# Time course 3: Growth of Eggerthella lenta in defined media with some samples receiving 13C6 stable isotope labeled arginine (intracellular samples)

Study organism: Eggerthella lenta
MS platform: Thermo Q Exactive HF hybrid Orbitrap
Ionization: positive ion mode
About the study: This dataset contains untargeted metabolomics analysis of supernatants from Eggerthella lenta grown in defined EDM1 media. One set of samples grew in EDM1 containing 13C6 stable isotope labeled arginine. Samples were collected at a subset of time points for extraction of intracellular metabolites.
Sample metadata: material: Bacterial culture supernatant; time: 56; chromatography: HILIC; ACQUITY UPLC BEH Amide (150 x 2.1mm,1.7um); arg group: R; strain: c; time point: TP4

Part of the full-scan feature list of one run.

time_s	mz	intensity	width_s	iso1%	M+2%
129	214.1293	7.0e4	2	-	-
129	140.9668	6.7e4	2	-	-
129	214.0568	6.6e4	15	-	-
129	170.1289	4.9e4	26	-	-
129	178.0353	4.4e4	23	-	-
129	89.0791	4.2e4	8	-	-
129	117.1104	4.1e4	7	-	-
129	218.0912	4.1e4	6	-	-
129	106.0500	3.8e4	4	-	-
129	437.1783	3.8e4	6	-	-
129	98.0137	3.7e4	5	-	-
130	196.1804	1.9e5	11	-	-
130	274.2742	1.9e5	20	20	-
130	215.1047	8.8e4	5	-	-
130	214.0276	8.1e4	4	-	-
130	198.1959	8.0e4	5	-	-
130	405.8242	6.4e4	26	-	-
130	366.7986	6.0e4	3	-	-
130	84.0445	5.9e4	21	-	-
130	184.5399	5.9e4	16	-	-
130	76.0394	5.6e4	12	-	-
130	228.0082	5.5e4	4	-	-
130	209.9458	5.0e4	18	-	-
130	248.8628	5.5e4	4	-	-
130	227.1753	3.6e4	4	-	-
131	74.0602	1.9e5	8	-	-
131	108.5176	8.1e4	13	-	-
132	74.1084	7.8e4	30	-	-
132	77.9989	5.2e4	9	-	-
132	109.0225	5.2e4	6	-	-
133	154.1340	7.3e4	47	-	-
133	214.0670	2.1e5	19	-	-
133	196.1560	1.0e5	9	-	-
133	331.9165	6.2e4	30	-	-
133	109.0762	3.8e4	7	-	-
133	145.1701	3.6e4	6	-	-
134	538.7235	1.1e5	22	-	-
134	99.9693	9.0e4	6	-	-
134	196.1207	7.8e4	13	-	-
134	182.9977	7.4e4	13	-	-
